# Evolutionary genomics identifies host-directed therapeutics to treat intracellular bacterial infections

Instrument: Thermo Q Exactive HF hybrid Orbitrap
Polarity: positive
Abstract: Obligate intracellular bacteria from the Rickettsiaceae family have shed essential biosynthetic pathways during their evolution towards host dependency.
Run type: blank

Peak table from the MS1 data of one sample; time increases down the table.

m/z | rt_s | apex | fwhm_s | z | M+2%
352.246 | 542 | 9.8e4 | 6 | - | -
320.256 | 542 | 9.7e4 | 7 | - | -
681.706 | 543 | 7.7e4 | 10 | - | -
277.922 | 543 | 7.4e4 | 15 | - | -
301.788 | 543 | 1.4e5 | 11 | - | -
478.447 | 545 | 8.4e4 | 95 | - | -
301.792 | 546 | 1.2e5 | 3 | - | -
359.240 | 549 | 9.1e4 | 27 | - | -
695.722 | 552 | 8.1e4 | 3 | - | -
622.650 | 553 | 8.2e4 | 5 | 1 | -
887.824 | 553 | 7.2e4 | 4 | - | -
915.872 | 553 | 8.2e4 | 4 | 1 | -
845.794 | 554 | 2.8e5 | 5 | 1 | 20
850.748 | 554 | 1.9e5 | 5 | 1 | -
886.820 | 554 | 1.1e5 | 5 | - | -
929.887 | 554 | 1.1e5 | 5 | 1 | -
354.160 | 554 | 1.6e5 | 29 | - | -
301.788 | 555 | 1.2e5 | 7 | - | -
398.187 | 555 | 1.2e5 | 30 | - | -
506.333 | 555 | 7.0e4 | 33 | - | -
589.531 | 555 | 1.2e5 | 28 | - | -
632.598 | 556 | 7.0e4 | 29 | - | -
429.319 | 556 | 8.3e4 | 24 | - | -
519.497 | 559 | 7.3e4 | 78 | - | -
301.793 | 559 | 1.3e5 | 3 | - | -
355.248 | 559 | 7.1e4 | 16 | - | -
301.797 | 560 | 1.1e5 | 6 | - | -
369.428 | 560 | 7.1e4 | 98 | - | -
1129.317 | 562 | 1.9e5 | 5 | 1 | 74
1172.342 | 562 | 8.5e4 | 5 | 1 | -
1169.342 | 562 | 9.9e4 | 6 | - | -
1128.316 | 563 | 1.6e5 | 4 | - | -
1170.344 | 563 | 1.2e5 | 4 | 1 | -
877.783 | 565 | 3.9e5 | 4 | 1 | 19
882.739 | 565 | 1.9e5 | 5 | - | -
301.791 | 565 | 1.7e5 | 6 | - | -
961.877 | 565 | 9.0e4 | 5 | - | -
747.735 | 565 | 2.0e5 | 6 | 1 | -
695.622 | 565 | 1.0e5 | 5 | - | -
947.860 | 565 | 7.3e4 | 4 | 1 | -
712.603 | 566 | 1.1e5 | 6 | - | -
719.705 | 566 | 4.1e5 | 5 | 1 | 16
674.646 | 566 | 2.6e5 | 6 | 1 | -
690.667 | 566 | 1.2e5 | 5 | - | -
718.683 | 566 | 1.1e5 | 4 | - | -
731.693 | 566 | 9.2e4 | 4 | - | -
777.773 | 567 | 1.5e5 | 5 | - | -
705.688 | 567 | 1.5e5 | 5 | 1 | -
723.511 | 567 | 1.3e5 | 27 | - | -
881.549 | 567 | 9.1e4 | 5 | 1 | -
722.508 | 570 | 3.6e5 | 28 | - | -
596.592 | 570 | 8.9e4 | 12 | - | -
961.877 | 571 | 7.8e4 | 4 | 1 | -
882.739 | 572 | 1.7e5 | 5 | - | -
695.721 | 572 | 7.9e4 | 29 | - | -
877.782 | 572 | 3.6e5 | 5 | 1 | 22
883.741 | 573 | 1.1e5 | 6 | - | -
394.233 | 574 | 9.0e4 | 11 | - | -
842.477 | 574 | 3.0e5 | 5 | 1 | 13
858.451 | 575 | 2.5e5 | 4 | 1 | -
837.521 | 575 | 1.3e5 | 4 | - | -
393.839 | 575 | 7.2e4 | 58 | - | -
404.264 | 575 | 1.0e5 | 62 | - | -
1419.005 | 576 | 8.0e4 | 8 | - | -
466.410 | 576 | 7.0e4 | 71 | - | -
328.011 | 576 | 9.1e4 | 23 | - | -
745.595 | 577 | 1.0e5 | 6 | - | -
367.336 | 577 | 1.8e5 | 6 | - | -
301.795 | 577 | 1.4e5 | 3 | - | -
737.678 | 577 | 8.1e4 | 6 | - | -
751.693 | 578 | 2.0e5 | 11 | 1 | -
766.690 | 578 | 1.3e5 | 8 | 1 | -
370.355 | 578 | 8.7e4 | 12 | - | -
507.424 | 578 | 7.4e4 | 75 | - | -
1420.008 | 578 | 7.3e4 | 10 | - | -
776.770 | 578 | 2.1e5 | 6 | 1 | -
719.704 | 578 | 1.4e5 | 6 | - | -
807.757 | 579 | 3.1e5 | 11 | 1 | 22
793.743 | 579 | 2.5e5 | 5 | 1 | -
762.754 | 579 | 1.8e5 | 6 | 1 | -
744.592 | 579 | 1.7e5 | 12 | - | -
779.725 | 579 | 1.2e5 | 6 | - | -
732.699 | 579 | 1.2e5 | 6 | 1 | -
722.657 | 579 | 9.6e4 | 7 | - | -
764.687 | 579 | 3.7e5 | 5 | 1 | -
385.346 | 579 | 1.8e5 | 6 | 1 | -
747.735 | 579 | 8.2e4 | 6 | 1 | -
727.612 | 579 | 7.6e4 | 7 | - | -
775.766 | 579 | 4.0e5 | 6 | - | -
696.627 | 579 | 2.1e5 | 5 | 1 | -
301.790 | 579 | 1.6e5 | 9 | - | -
761.751 | 580 | 3.5e5 | 6 | - | -
690.667 | 580 | 8.4e4 | 6 | - | -
368.339 | 580 | 7.6e4 | 5 | - | -
442.301 | 580 | 8.3e4 | 53 | - | -
359.240 | 581 | 9.9e4 | 28 | - | -
385.292 | 582 | 9.0e4 | 46 | - | -
266.244 | 583 | 8.8e4 | 53 | - | -
369.351 | 584 | 3.0e5 | 12 | - | -
1202.335 | 584 | 2.0e5 | 5 | 1 | -
1243.361 | 584 | 1.2e5 | 5 | - | -
1244.361 | 584 | 1.5e5 | 5 | 1 | 94
563.443 | 585 | 8.0e4 | 11 | - | -
441.210 | 586 | 1.1e5 | 53 | - | -
792.707 | 586 | 1.1e5 | 14 | - | -
356.327 | 586 | 9.0e4 | 48 | - | -
443.334 | 587 | 1.1e5 | 29 | - | -
818.723 | 588 | 9.1e4 | 10 | - | -
330.008 | 588 | 7.0e4 | 135 | - | -
553.460 | 589 | 9.3e4 | 18 | - | -
413.324 | 589 | 8.4e4 | 53 | - | -
780.708 | 590 | 8.4e4 | 10 | - | -
464.374 | 593 | 1.1e5 | 38 | - | -
301.795 | 595 | 1.5e5 | 12 | - | -
285.131 | 598 | 2.5e5 | 54 | - | -
596.592 | 599 | 9.3e4 | 11 | - | -
806.723 | 599 | 8.1e4 | 10 | - | -
301.789 | 599 | 1.4e5 | 4 | - | -
1447.037 | 601 | 8.6e4 | 9 | - | -
598.577 | 601 | 1.1e5 | 62 | 1 | -
760.582 | 602 | 7.9e4 | 19 | - | -
1448.040 | 602 | 7.3e4 | 8 | - | -
343.262 | 603 | 1.4e5 | 37 | - | -
227.206 | 603 | 9.3e4 | 85 | - | -
618.465 | 603 | 7.8e4 | 47 | - | -
1318.382 | 603 | 1.8e5 | 4 | 1 | 80
1276.355 | 604 | 2.3e5 | 4 | 1 | -
1317.381 | 604 | 1.3e5 | 5 | - | -
604.449 | 604 | 7.4e4 | 80 | - | -
768.707 | 604 | 1.6e5 | 6 | 1 | -
886.483 | 604 | 8.6e4 | 6 | 1 | -
870.509 | 605 | 1.1e5 | 4 | 1 | -
878.816 | 605 | 7.2e4 | 24 | - | -
795.727 | 606 | 1.3e5 | 10 | 1 | -
799.679 | 607 | 1.2e5 | 9 | 1 | -
890.818 | 607 | 7.1e4 | 13 | - | -
228.069 | 607 | 1.1e5 | 32 | - | -
794.724 | 607 | 2.9e5 | 9 | - | -
398.187 | 607 | 1.3e5 | 21 | - | -
569.433 | 607 | 1.1e5 | 22 | - | -
396.311 | 607 | 7.1e4 | 78 | - | -
820.739 | 608 | 4.2e5 | 14 | 1 | -
513.419 | 608 | 1.1e5 | 93 | - | -
301.793 | 608 | 1.4e5 | 6 | - | -
825.695 | 609 | 2.0e5 | 10 | 1 | -
905.836 | 609 | 7.1e4 | 11 | - | -
554.463 | 610 | 7.8e4 | 15 | - | -
781.573 | 611 | 1.1e5 | 53 | - | -
930.849 | 611 | 8.5e4 | 15 | 1 | -
847.758 | 611 | 1.9e5 | 13 | - | -
904.832 | 612 | 1.2e5 | 11 | - | -
420.319 | 612 | 7.8e4 | 38 | - | -
846.755 | 613 | 3.2e5 | 12 | - | -
851.711 | 613 | 1.5e5 | 11 | 1 | -
400.269 | 614 | 7.5e4 | 14 | - | -
332.290 | 615 | 3.0e5 | 86 | - | -
589.531 | 615 | 1.2e5 | 21 | - | -
361.235 | 615 | 8.6e4 | 24 | - | -
877.725 | 615 | 7.9e4 | 11 | - | -
335.125 | 615 | 1.3e5 | 44 | - | -
623.620 | 616 | 2.2e5 | 24 | - | -
872.770 | 616 | 2.0e5 | 8 | 1 | -
898.785 | 616 | 9.2e4 | 10 | - | -
301.796 | 617 | 1.2e5 | 7 | - | -
357.147 | 618 | 7.4e4 | 41 | - | -
493.408 | 618 | 1.4e5 | 14 | - | -
815.783 | 618 | 1.1e5 | 5 | 1 | -
331.203 | 618 | 8.9e4 | 33 | - | -
782.724 | 619 | 1.6e5 | 9 | 1 | -
808.739 | 619 | 1.6e5 | 10 | 1 | -
508.457 | 619 | 9.6e4 | 50 | - | -
1351.374 | 621 | 2.6e5 | 5 | 1 | 86
1391.400 | 621 | 1.7e5 | 4 | - | -
1392.401 | 622 | 2.5e5 | 4 | 1 | 87
1350.373 | 622 | 1.8e5 | 5 | - | -
813.694 | 622 | 8.6e4 | 9 | 1 | -
860.770 | 622 | 8.1e4 | 8 | - | -
256.263 | 622 | 7.7e4 | 20 | - | -
414.268 | 622 | 9.6e4 | 86 | - | -
601.472 | 623 | 8.5e4 | 30 | - | -
632.598 | 625 | 9.3e4 | 16 | - | -
313.192 | 625 | 9.1e4 | 150 | - | -
373.184 | 625 | 8.9e4 | 51 | - | -
333.294 | 626 | 7.0e4 | 18 | - | -
463.310 | 627 | 8.3e4 | 34 | - | -
251.000 | 628 | 9.0e4 | 68 | - | -
301.787 | 628 | 3.8e5 | 3 | - | -
377.230 | 629 | 2.4e5 | 6 | - | -
571.461 | 629 | 2.1e5 | 6 | - | -
575.503 | 629 | 1.5e5 | 44 | - | -
476.322 | 629 | 1.5e5 | 13 | - | -
263.149 | 629 | 1.4e5 | 7 | - | -
977.688 | 629 | 2.4e5 | 6 | - | -
501.408 | 629 | 1.5e5 | 7 | - | -
585.528 | 629 | 1.3e5 | 9 | - | -
1493.246 | 629 | 1.3e5 | 2 | - | -
307.175 | 629 | 9.2e4 | 2 | - | -
667.690 | 629 | 4.2e5 | 7 | - | -
694.718 | 629 | 2.5e5 | 8 | - | -
605.549 | 629 | 1.5e5 | 7 | - | -
